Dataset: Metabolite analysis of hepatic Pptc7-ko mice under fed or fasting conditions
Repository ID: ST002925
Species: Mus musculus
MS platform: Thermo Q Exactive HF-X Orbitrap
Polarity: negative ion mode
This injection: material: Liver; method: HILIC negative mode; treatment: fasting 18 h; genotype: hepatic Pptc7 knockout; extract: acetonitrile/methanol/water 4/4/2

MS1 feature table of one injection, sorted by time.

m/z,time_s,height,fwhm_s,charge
93.0083,2,1.3e6,3,-
157.0050,2,7.3e5,27,-
156.9976,3,2.0e6,29,-
374.8397,3,5.8e5,25,-
116.0243,3,1.4e6,4,-
316.9236,3,9.6e5,30,-
124.0006,4,3.4e6,29,-
135.9700,4,2.3e6,9,-
93.0084,4,1.3e6,10,-
140.9853,4,5.9e5,4,-
223.0195,5,3.0e6,26,-
119.9460,5,1.2e6,25,-
134.0462,6,1.3e6,5,-
231.9431,7,7.3e5,25,-
374.8942,9,5.9e6,25,-
142.0193,9,2.8e6,29,-
315.9268,9,1.5e6,29,-
128.0343,9,8.2e5,30,-
94.9796,9,3.8e6,29,-
114.9352,9,2.1e6,33,-
365.2669,9,8.0e5,25,-
134.0462,10,1.3e6,10,-
93.0084,14,1.3e6,6,-
276.9426,17,5.8e5,25,-
85.0032,18,2.1e6,2,-
156.0042,18,1.3e6,30,-
116.0244,19,1.6e6,20,-
158.9382,20,1.2e6,30,-
156.0004,21,2.9e6,29,-
221.0850,22,6.3e5,5,-
244.9077,23,1.5e6,4,-
246.9049,23,1.4e6,2,-
441.2027,23,1.1e6,2,-
146.8496,23,9.8e5,28,-
91.0291,23,9.4e5,3,-
232.6941,23,8.6e5,26,-
154.8758,23,7.9e5,26,-
147.0789,23,6.7e5,3,-
160.9105,23,6.1e5,25,-
233.1519,23,5.8e5,4,-
68.0131,23,1.2e6,9,-
116.9714,23,9.2e5,25,-
481.0347,23,6.1e5,2,-
519.2781,24,9.7e5,2,-
328.0713,25,3.6e6,2,-
85.0033,25,2.2e6,7,-
421.2263,25,2.0e6,2,-
493.2626,25,5.3e6,2,1
135.9700,25,2.9e6,22,-
93.0084,25,1.3e6,9,-
220.0829,25,1.1e6,2,-
146.9075,25,8.2e5,27,-
159.9645,25,7.6e5,27,-
551.3052,26,4.7e6,2,-
312.0940,26,4.7e6,3,-
375.1817,26,2.9e6,2,-
550.2820,26,2.9e6,2,-
279.1631,26,2.7e6,4,-
367.2308,26,1.9e6,4,-
293.5011,26,1.7e6,2,-
238.0717,26,7.2e5,3,-
158.9109,26,7.2e5,27,-
96.9591,26,5.8e6,2,-
464.6544,26,5.5e6,2,-
264.8680,26,5.0e6,2,-
244.8968,26,4.6e6,4,-
461.2728,26,4.1e6,2,-
409.2623,26,4.0e6,2,-
465.9467,26,3.6e6,3,-
320.0088,26,3.4e6,2,-
350.1249,26,3.3e6,3,-
491.3198,26,3.2e6,2,-
265.4239,26,3.2e6,2,-
465.9672,26,1.7e6,2,-
243.8988,26,9.9e5,4,-
194.9879,26,7.1e5,26,-
161.9128,26,6.5e5,2,-
512.3414,27,4.4e6,2,-
437.2574,27,3.8e6,2,-
435.2040,27,1.8e6,3,-
217.8776,27,1.6e6,4,-
339.5990,27,5.4e6,2,-
424.1772,27,3.8e6,4,-
137.9856,27,1.2e6,33,-
723.5195,27,1.0e6,3,-
407.1872,28,5.4e6,3,-
586.4508,28,4.2e6,3,-
304.0314,28,2.8e6,2,-
209.0847,28,2.2e6,2,-
675.5207,28,1.7e6,4,-
695.3124,28,1.6e6,3,-
91.0210,28,1.3e6,3,-
240.0583,28,1.2e6,3,-
519.3476,28,1.2e6,3,-
190.8585,28,7.0e5,2,-
430.2632,28,5.6e6,2,-
569.2867,28,5.1e6,2,-
479.2830,28,5.1e6,4,1
572.4352,28,5.1e6,2,-
249.1493,28,5.0e6,2,-
235.9531,28,4.6e6,29,-
504.2754,28,4.4e6,2,-
630.4807,28,4.3e6,4,1
313.0786,28,3.7e6,3,-
162.9815,28,3.5e6,29,-
475.3212,28,3.5e6,3,-
490.2960,28,2.7e6,2,-
489.3006,28,2.5e6,2,-
522.3222,28,2.2e6,3,-
473.3058,28,2.2e6,3,-
495.3146,28,2.0e6,3,-
446.2578,28,1.9e6,3,-
677.5348,28,1.4e6,2,-
149.0086,28,1.3e6,2,-
287.9941,28,9.9e5,5,-
224.0274,28,8.5e5,3,-
323.1682,29,5.6e6,2,-
397.2049,29,5.6e6,4,1
305.2155,29,4.9e6,2,-
495.2781,29,4.0e6,3,-
421.2174,29,3.0e6,2,-
840.5566,29,2.9e6,2,-
408.2063,29,2.7e6,2,-
319.2290,29,2.4e6,7,-
509.2573,29,1.9e6,5,-
136.9903,29,1.7e6,5,-
148.9692,29,1.2e6,30,-
359.1526,29,7.9e5,3,-
223.0278,29,6.0e6,5,-
291.1997,29,5.7e6,3,-
358.2121,29,5.3e6,2,-
543.2961,29,5.2e6,2,-
339.1251,29,4.0e6,2,-
221.1542,29,3.9e6,2,-
326.0853,29,3.4e6,2,-
509.3307,29,3.3e6,3,-
497.3295,29,3.1e6,2,-
489.2776,29,3.0e6,2,-
706.6353,29,2.5e6,2,-
646.6141,29,2.5e6,2,-
174.9539,29,2.4e6,3,-
281.1424,29,2.4e6,3,-
511.3458,29,2.1e6,2,-
188.1107,29,1.9e6,2,-
464.2700,29,1.9e6,6,-
336.9096,29,1.8e6,2,-
371.8685,29,1.4e6,2,-
337.2362,29,1.1e6,3,-
277.1839,30,5.6e6,3,-
220.0831,30,5.5e6,2,-
367.2849,30,5.2e6,3,-
183.0040,30,4.5e6,3,-
173.9567,30,3.8e6,4,-
312.0766,30,2.4e6,6,-
569.3151,30,5.5e6,2,1
414.2323,30,4.2e6,2,-
365.2463,30,3.4e6,2,-
107.0492,30,3.3e6,4,-
341.1790,30,3.1e6,4,-
300.8785,30,2.7e6,3,-
396.2209,30,2.0e6,3,-
562.3563,30,1.9e6,5,-
230.0852,30,1.6e6,2,-
134.0462,30,1.2e6,11,-
302.8909,31,4.8e6,2,-
629.4549,31,4.8e6,2,-
483.3149,31,1.9e6,4,-
341.2483,31,9.2e5,2,-
339.3264,31,5.4e6,2,-
697.4665,31,5.2e6,2,-
449.1739,31,5.1e6,2,-
297.2798,31,4.5e6,2,-
430.2051,31,4.4e6,2,-
658.5154,31,4.4e6,3,-
361.2366,31,3.3e6,3,-
84.9501,31,3.3e6,32,-
79.9562,31,2.6e6,5,-
511.2732,31,2.2e6,8,1
351.2205,32,5.7e6,3,-
317.2119,32,5.6e6,2,-
377.2361,32,5.0e6,2,-
280.9430,32,4.3e6,2,-
458.2372,32,1.6e6,3,-
241.2170,32,5.6e6,2,-
396.1848,32,4.8e6,2,-
375.2204,32,4.0e6,2,-
559.4726,32,2.8e6,2,-
116.9334,32,1.0e6,35,-
583.2949,32,1.0e6,6,-
197.1541,33,4.4e6,2,-
405.2282,33,4.2e6,3,-
557.4574,33,3.4e6,2,-
295.2275,33,6.1e6,3,-
93.0335,33,2.9e6,3,-
113.2783,33,2.4e6,3,-
112.6901,34,4.6e6,3,-
653.3021,34,2.3e6,3,-
494.2938,34,5.6e6,2,-
529.2835,34,5.1e6,2,-
271.2276,34,4.2e6,3,-
842.5061,34,3.3e6,2,-
822.5352,34,3.1e6,2,-
839.4856,34,3.1e6,2,-
182.0451,34,1.8e6,2,-
171.1018,35,5.3e6,2,-
371.2072,35,4.8e6,2,-
241.1805,35,4.6e6,2,-
361.2014,35,4.5e6,2,1
239.1648,35,4.3e6,2,-
243.1961,35,3.9e6,2,-
244.1372,35,3.5e6,2,-
269.2122,35,3.4e6,4,-
457.2804,35,3.4e6,2,-
285.2067,35,2.9e6,2,-
256.1915,35,2.9e6,2,-
270.2072,35,2.7e6,2,-
213.1490,35,2.6e6,2,-
215.1647,35,2.6e6,2,-
371.2436,35,2.4e6,2,-
226.1443,35,2.3e6,2,-
255.1597,35,2.2e6,2,-
311.2226,35,2.0e6,3,-
267.1962,35,2.0e6,2,-
185.1175,35,2.0e6,2,-
313.2381,35,1.7e6,2,-
254.1758,35,1.6e6,2,-
267.1601,35,1.5e6,2,-
283.1907,35,1.4e6,3,-
159.1018,35,1.3e6,2,-
620.2918,36,3.7e6,2,-
128.0343,36,1.9e6,6,-
365.2330,36,1.2e6,2,-
198.1129,36,8.7e5,2,-
787.5097,36,7.4e5,5,-
376.2510,36,7.3e5,5,-
301.1592,36,7.1e5,6,-
217.0024,36,2.7e6,3,-
235.9732,36,2.0e6,4,-
315.1743,36,1.9e6,7,-
123.9011,36,1.8e6,10,-
186.1128,36,1.7e6,2,-
360.1297,36,1.6e6,12,-
120.0372,36,9.7e5,5,-
568.2674,36,7.5e5,2,-
88.0393,36,7.2e5,22,-
156.9899,37,5.2e6,5,-
124.0006,37,3.3e6,5,-
73.0284,37,1.6e6,7,-
127.0002,37,9.3e5,4,-
91.0290,37,8.6e5,3,-
201.9176,37,7.7e5,3,-
146.9074,37,7.3e5,5,-
286.9506,37,1.1e6,6,-
409.2361,37,6.5e5,5,-
276.9914,37,6.2e5,5,-
223.0195,38,3.2e6,5,-
269.2483,38,7.8e5,6,-
114.9348,38,6.4e5,4,-
488.2375,38,4.1e6,6,1
760.4922,38,2.8e6,8,1
337.2358,38,2.8e6,4,1
844.5107,38,2.6e6,5,1
333.1107,38,2.5e6,7,1
113.0607,38,2.0e6,3,-
722.5126,38,1.4e6,6,-
363.2515,38,1.2e6,6,-
846.5235,38,1.2e6,5,-
305.0227,38,1.0e6,5,-
796.5117,38,9.7e5,5,-
108.9951,38,7.6e5,6,-
140.9853,38,6.3e5,6,-
173.9939,38,6.0e5,3,-
809.5161,38,5.8e5,5,-
169.0165,39,4.9e6,5,-
130.9431,39,4.8e6,3,-
599.3199,39,4.5e6,5,-
742.5384,39,4.4e6,7,1
857.5175,39,3.8e6,5,1
188.9855,39,3.3e6,3,-
736.4897,39,2.7e6,5,1
208.9339,39,2.2e6,6,-
832.5120,39,1.9e6,4,-
351.2196,39,1.7e6,14,-
186.9728,39,1.7e6,5,-
712.4920,39,1.6e6,9,1
856.5106,39,1.4e6,5,-
848.5409,39,1.1e6,5,1
870.5262,39,7.8e5,8,-
228.2045,39,6.8e5,5,-
100.9325,39,4.8e6,3,-
883.5341,39,2.0e6,7,-
496.2737,39,1.1e6,3,-
375.2204,39,1.0e6,10,-
112.6921,39,8.7e5,4,-
621.2968,39,8.6e5,5,-
210.9310,39,8.4e5,6,-
313.9306,39,8.3e5,10,-
113.2787,39,8.1e5,2,-
82.9530,40,4.3e6,3,-
235.9531,40,2.9e6,10,-
246.9400,40,1.3e6,6,-
465.3039,40,8.9e5,8,-
776.5226,40,6.9e5,7,-
138.9518,40,9.4e5,3,-
434.2368,40,8.6e5,4,-
377.2361,40,8.1e5,13,-
210.9620,40,5.8e5,8,-
273.9847,41,5.1e6,4,1
388.2526,41,2.0e6,4,1
432.2207,41,1.7e6,4,-
115.9195,41,1.1e6,10,-
103.9756,41,9.0e5,8,-
131.9432,41,7.3e5,10,-
408.2209,41,7.2e5,4,-
386.2368,42,3.7e6,4,1
384.9349,42,2.7e6,7,-
384.2210,42,1.3e6,4,-
264.9340,42,1.3e6,4,-
112.6267,42,1.0e6,4,-
112.3721,42,7.9e5,4,-
157.1225,42,2.9e6,4,-
362.2369,42,2.5e6,4,1
112.6902,42,2.2e6,2,-
113.2795,42,2.2e6,3,-
101.0010,42,1.6e6,9,-
360.2212,42,1.2e6,4,-
172.9399,42,1.2e6,4,-
520.9093,42,1.1e6,8,-
101.9327,42,7.7e5,9,-
112.4318,42,7.1e5,5,-
655.5292,42,6.4e5,3,-
382.2054,42,6.3e5,5,-
337.0383,42,6.2e5,6,-
130.9431,43,5.2e6,7,-
213.9632,43,2.9e6,4,-
135.9700,43,2.9e6,36,-
356.1897,43,1.2e6,4,-
134.8936,43,1.2e6,6,-
114.9349,43,1.0e6,5,-
358.2054,43,9.8e5,4,-
653.5144,43,7.9e5,3,-
271.2277,43,3.2e6,3,1
332.1896,43,2.6e6,4,1
330.1743,43,2.5e6,4,1
354.1742,43,1.9e6,4,1
212.0051,43,1.4e6,4,-
723.4843,43,1.3e6,4,1
334.2055,43,8.6e5,3,-
313.1807,43,7.7e5,2,-
344.1532,43,6.3e5,4,-
113.0639,44,3.2e6,3,-
113.0612,44,2.4e6,3,-
143.1068,44,1.2e6,3,-
352.1585,44,6.0e5,3,-
105.9191,44,3.0e6,3,-
202.0537,44,3.0e6,4,-
103.9199,44,1.2e6,3,-
328.1584,44,8.2e5,4,-
202.0173,44,7.0e5,4,-
269.2119,45,2.1e6,6,1
304.1585,45,1.8e6,4,1
372.1846,45,9.4e5,4,-
211.1333,45,9.2e5,4,-
306.1742,45,7.1e5,4,-
199.1333,45,7.1e5,8,-
129.0911,45,6.6e5,4,-
200.9890,45,6.4e5,3,-
243.1962,45,2.9e6,3,1
353.0334,45,1.8e6,3,-
311.2226,45,6.8e5,8,-
158.9514,45,6.7e5,3,-
182.0451,46,1.9e6,4,-
865.5022,46,1.1e6,4,1
313.2382,46,8.1e5,6,-
85.0033,47,1.9e6,61,-
241.1805,47,1.7e6,4,-
156.9448,47,1.3e6,3,-
435.2020,47,9.8e5,4,-
115.0754,47,8.1e5,7,-
276.1271,47,6.6e5,4,-
316.1220,47,6.0e5,4,-
293.1756,47,4.9e6,4,1
173.9567,47,3.2e6,51,-
236.1050,47,1.7e6,3,-
221.1543,47,1.5e6,3,-
228.0695,47,1.2e6,4,-
332.1534,47,1.1e6,5,-
215.1647,47,9.7e5,6,-
127.0139,47,8.3e5,5,-
499.3089,47,8.1e5,5,-
185.1175,47,7.9e5,12,-
155.9460,47,7.2e5,50,-
174.9539,48,2.1e6,56,-
188.0379,48,2.1e6,4,-
471.1150,48,9.6e5,3,-
494.2946,48,9.2e5,5,-
209.9894,48,6.3e5,4,-
130.9562,48,6.2e5,15,-
101.0234,48,1.2e6,7,-
232.9786,49,4.7e6,56,-
